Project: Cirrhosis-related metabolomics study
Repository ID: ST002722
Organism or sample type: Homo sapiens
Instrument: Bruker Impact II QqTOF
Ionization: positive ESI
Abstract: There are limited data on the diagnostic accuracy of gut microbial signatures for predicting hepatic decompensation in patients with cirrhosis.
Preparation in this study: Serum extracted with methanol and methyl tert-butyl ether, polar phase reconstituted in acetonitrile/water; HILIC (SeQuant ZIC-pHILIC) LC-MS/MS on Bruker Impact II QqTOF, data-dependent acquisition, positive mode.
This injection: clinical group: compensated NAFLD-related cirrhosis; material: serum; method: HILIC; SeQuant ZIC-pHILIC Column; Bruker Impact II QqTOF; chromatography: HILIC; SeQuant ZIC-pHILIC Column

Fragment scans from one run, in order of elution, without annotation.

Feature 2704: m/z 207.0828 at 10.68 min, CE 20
# m/e Intensity
88.0391 75
97.0640 83
111.0443 100

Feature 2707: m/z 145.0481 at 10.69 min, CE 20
# m/e Intensity
84.0445 100
85.0284 4
102.0551 21
130.0492 10

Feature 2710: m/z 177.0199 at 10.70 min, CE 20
# m/e Intensity
70.0653 100
74.0240 21
85.0283 16
88.0392 29
113.0707 63
118.0864 26
145.0495 17
159.0764 47

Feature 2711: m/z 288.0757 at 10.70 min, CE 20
# m/e Intensity
85.0282 34
106.0503 76
126.0215 100
168.0320 34
252.0558 30
270.0634 39

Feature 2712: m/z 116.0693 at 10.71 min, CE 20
# m/e Intensity
70.0651 100

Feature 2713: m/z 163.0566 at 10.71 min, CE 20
# m/e Intensity
85.0293 100
103.0389 53

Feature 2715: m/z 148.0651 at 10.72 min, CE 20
# m/e Intensity
84.0445 100
85.0288 3
85.0479 4
102.0552 20
130.0491 10

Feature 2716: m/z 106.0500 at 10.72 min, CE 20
# m/e Intensity
104.1073 100

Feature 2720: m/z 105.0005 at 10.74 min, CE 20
# m/e Intensity
104.1072 100

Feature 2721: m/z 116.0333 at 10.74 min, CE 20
# m/e Intensity
70.0652 100

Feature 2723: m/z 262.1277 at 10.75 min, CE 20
# m/e Intensity
119.0182 94
262.1268 100

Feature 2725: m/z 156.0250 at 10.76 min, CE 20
# m/e Intensity
110.0714 100

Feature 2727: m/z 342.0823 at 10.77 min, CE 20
# m/e Intensity
84.0448 12
102.0558 13
130.0497 18
148.0598 100
195.0304 7
308.1147 6
326.1258 13

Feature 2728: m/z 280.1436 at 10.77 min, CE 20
# m/e Intensity
72.0813 31
84.0444 12
84.0807 21
97.0285 12
102.0917 9
118.0861 17
130.0862 20
148.0597 24
198.1116 14
216.1217 51
234.1323 9
244.1183 29
262.1282 100
263.1312 14

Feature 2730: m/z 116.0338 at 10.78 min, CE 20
# m/e Intensity
70.0649 100

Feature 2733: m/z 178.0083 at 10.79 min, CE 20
# m/e Intensity
118.0866 100

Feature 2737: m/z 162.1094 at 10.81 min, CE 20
# m/e Intensity
162.1119 100

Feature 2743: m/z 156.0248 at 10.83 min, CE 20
# m/e Intensity
110.0715 100

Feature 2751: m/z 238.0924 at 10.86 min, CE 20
# m/e Intensity
106.0495 100

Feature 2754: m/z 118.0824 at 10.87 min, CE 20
# m/e Intensity
118.0857 100

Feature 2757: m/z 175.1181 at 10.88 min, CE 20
# m/e Intensity
118.0862 100

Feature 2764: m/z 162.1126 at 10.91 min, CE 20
# m/e Intensity
162.1117 100

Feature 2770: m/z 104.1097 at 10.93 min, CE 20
# m/e Intensity
104.1076 100

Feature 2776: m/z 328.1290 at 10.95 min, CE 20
# m/e Intensity
120.0801 20
132.0813 20
264.1206 32
292.1176 36
310.1285 100

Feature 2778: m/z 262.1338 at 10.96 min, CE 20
# m/e Intensity
119.0173 100

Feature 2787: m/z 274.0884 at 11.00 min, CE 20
# m/e Intensity
98.9752 100

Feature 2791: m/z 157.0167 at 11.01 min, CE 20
# m/e Intensity
83.0608 18
93.0449 10
98.9752 24
110.0717 100

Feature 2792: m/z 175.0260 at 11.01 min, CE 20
# m/e Intensity
118.0862 100

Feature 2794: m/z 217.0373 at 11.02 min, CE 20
# m/e Intensity
98.9757 100
116.9851 36

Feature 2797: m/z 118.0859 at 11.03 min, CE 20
# m/e Intensity
118.0861 100

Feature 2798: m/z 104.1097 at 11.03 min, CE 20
# m/e Intensity
104.1074 100

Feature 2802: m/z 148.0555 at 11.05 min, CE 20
# m/e Intensity
84.0446 100
102.0554 25
130.0493 16

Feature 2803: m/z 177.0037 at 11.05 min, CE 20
# m/e Intensity
118.0862 100

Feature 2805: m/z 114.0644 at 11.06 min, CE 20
# m/e Intensity
70.0657 100

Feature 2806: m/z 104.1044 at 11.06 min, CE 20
# m/e Intensity
104.1081 100

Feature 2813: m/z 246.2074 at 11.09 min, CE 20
# m/e Intensity
88.0760 35
246.2060 100

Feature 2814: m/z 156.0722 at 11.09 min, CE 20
# m/e Intensity
82.0530 8
83.0607 21
93.0456 8
95.0610 12
98.9756 22
110.0713 100
116.9854 11

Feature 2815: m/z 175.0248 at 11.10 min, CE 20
# m/e Intensity
118.0874 100

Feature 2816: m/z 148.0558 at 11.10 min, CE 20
# m/e Intensity
84.0447 100
102.0549 19
130.0495 11

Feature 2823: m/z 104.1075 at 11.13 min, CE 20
# m/e Intensity
104.1079 100

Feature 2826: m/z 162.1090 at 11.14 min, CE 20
# m/e Intensity
162.1109 100

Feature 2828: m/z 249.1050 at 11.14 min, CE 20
# m/e Intensity
74.0602 81
148.0589 69
234.0963 100

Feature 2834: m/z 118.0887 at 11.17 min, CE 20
# m/e Intensity
72.0807 26
118.0860 100

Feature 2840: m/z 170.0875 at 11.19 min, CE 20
# m/e Intensity
83.0613 14
96.0681 23
124.0864 100

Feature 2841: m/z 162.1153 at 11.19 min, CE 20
# m/e Intensity
162.1112 100

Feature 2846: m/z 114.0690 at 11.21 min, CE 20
# m/e Intensity
70.0649 100

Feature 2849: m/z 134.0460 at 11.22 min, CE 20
# m/e Intensity
74.0234 100

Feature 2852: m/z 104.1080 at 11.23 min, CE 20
# m/e Intensity
104.1076 100

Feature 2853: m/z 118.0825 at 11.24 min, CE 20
# m/e Intensity
118.0859 100

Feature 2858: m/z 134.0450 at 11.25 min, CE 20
# m/e Intensity
74.0240 100

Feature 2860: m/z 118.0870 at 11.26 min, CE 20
# m/e Intensity
118.0859 100

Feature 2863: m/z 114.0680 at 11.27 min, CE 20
# m/e Intensity
70.0654 100

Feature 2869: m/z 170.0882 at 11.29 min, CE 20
# m/e Intensity
124.0868 100

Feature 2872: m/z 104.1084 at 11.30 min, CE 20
# m/e Intensity
104.1085 100

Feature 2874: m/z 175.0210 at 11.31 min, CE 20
# m/e Intensity
118.0863 100

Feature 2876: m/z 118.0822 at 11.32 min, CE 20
# m/e Intensity
118.0865 100

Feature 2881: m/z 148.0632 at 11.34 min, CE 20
# m/e Intensity
84.0445 100
102.0555 21
130.0490 14

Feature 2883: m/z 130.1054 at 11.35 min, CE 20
# m/e Intensity
86.0965 100

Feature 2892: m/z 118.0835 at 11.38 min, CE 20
# m/e Intensity
118.0856 100

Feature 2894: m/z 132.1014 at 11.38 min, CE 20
# m/e Intensity
74.0239 100

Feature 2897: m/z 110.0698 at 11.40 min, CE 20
# m/e Intensity
82.0529 100

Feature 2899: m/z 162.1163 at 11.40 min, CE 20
# m/e Intensity
162.1121 100

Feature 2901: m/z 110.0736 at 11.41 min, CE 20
# m/e Intensity
82.0524 100
110.0713 67

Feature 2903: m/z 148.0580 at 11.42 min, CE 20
# m/e Intensity
84.0444 100

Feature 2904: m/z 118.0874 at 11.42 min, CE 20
# m/e Intensity
118.0862 100

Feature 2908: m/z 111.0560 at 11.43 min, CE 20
# m/e Intensity
82.0524 89
111.0551 100

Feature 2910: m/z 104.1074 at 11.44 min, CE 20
# m/e Intensity
104.1075 100

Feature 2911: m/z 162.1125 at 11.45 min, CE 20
# m/e Intensity
162.1105 100

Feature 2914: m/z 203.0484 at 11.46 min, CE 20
# m/e Intensity
119.0183 100

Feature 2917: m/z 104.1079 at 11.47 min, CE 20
# m/e Intensity
104.1072 100

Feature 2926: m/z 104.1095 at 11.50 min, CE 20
# m/e Intensity
104.1076 100

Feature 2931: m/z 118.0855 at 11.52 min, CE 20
# m/e Intensity
118.0856 100

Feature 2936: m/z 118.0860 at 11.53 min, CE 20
# m/e Intensity
72.0809 29
118.0859 100

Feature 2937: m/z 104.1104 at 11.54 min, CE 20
# m/e Intensity
104.1080 100

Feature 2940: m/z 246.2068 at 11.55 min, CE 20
# m/e Intensity
88.0768 37
246.2054 100

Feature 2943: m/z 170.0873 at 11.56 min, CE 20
# m/e Intensity
83.0607 29
124.0857 100

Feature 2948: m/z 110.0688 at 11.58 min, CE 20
# m/e Intensity
82.0526 99
83.0605 100
110.0714 80

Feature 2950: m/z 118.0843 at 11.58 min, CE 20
# m/e Intensity
118.0862 100

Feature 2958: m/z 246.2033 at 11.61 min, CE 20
# m/e Intensity
88.0759 19
246.2053 100

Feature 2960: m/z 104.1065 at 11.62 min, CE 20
# m/e Intensity
104.1075 100

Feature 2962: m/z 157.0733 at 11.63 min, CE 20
# m/e Intensity
68.0494 2
81.0452 3
82.0526 7
83.0607 19
93.0449 11
95.0607 10
98.9759 5
110.0714 100
111.0542 2
111.0739 7

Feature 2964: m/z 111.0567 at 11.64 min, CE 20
# m/e Intensity
82.0526 92
83.0604 95
111.0557 100

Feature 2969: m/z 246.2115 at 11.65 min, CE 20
# m/e Intensity
246.2061 100

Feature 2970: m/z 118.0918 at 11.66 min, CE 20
# m/e Intensity
118.0861 100

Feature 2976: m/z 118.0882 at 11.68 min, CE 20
# m/e Intensity
118.0869 100

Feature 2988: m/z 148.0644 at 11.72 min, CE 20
# m/e Intensity
84.0446 100
102.0552 41

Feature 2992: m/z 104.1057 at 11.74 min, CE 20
# m/e Intensity
104.1085 100

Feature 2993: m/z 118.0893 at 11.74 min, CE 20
# m/e Intensity
118.0856 100

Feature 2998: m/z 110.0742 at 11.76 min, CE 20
# m/e Intensity
81.0452 45
82.0529 100
83.0600 64
110.0718 54

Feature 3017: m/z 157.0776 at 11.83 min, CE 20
# m/e Intensity
81.0453 4
82.0529 11
83.0602 20
93.0452 11
95.0603 9
98.9762 2
110.0714 100
111.0745 6

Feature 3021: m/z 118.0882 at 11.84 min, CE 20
# m/e Intensity
72.0803 20
118.0857 100
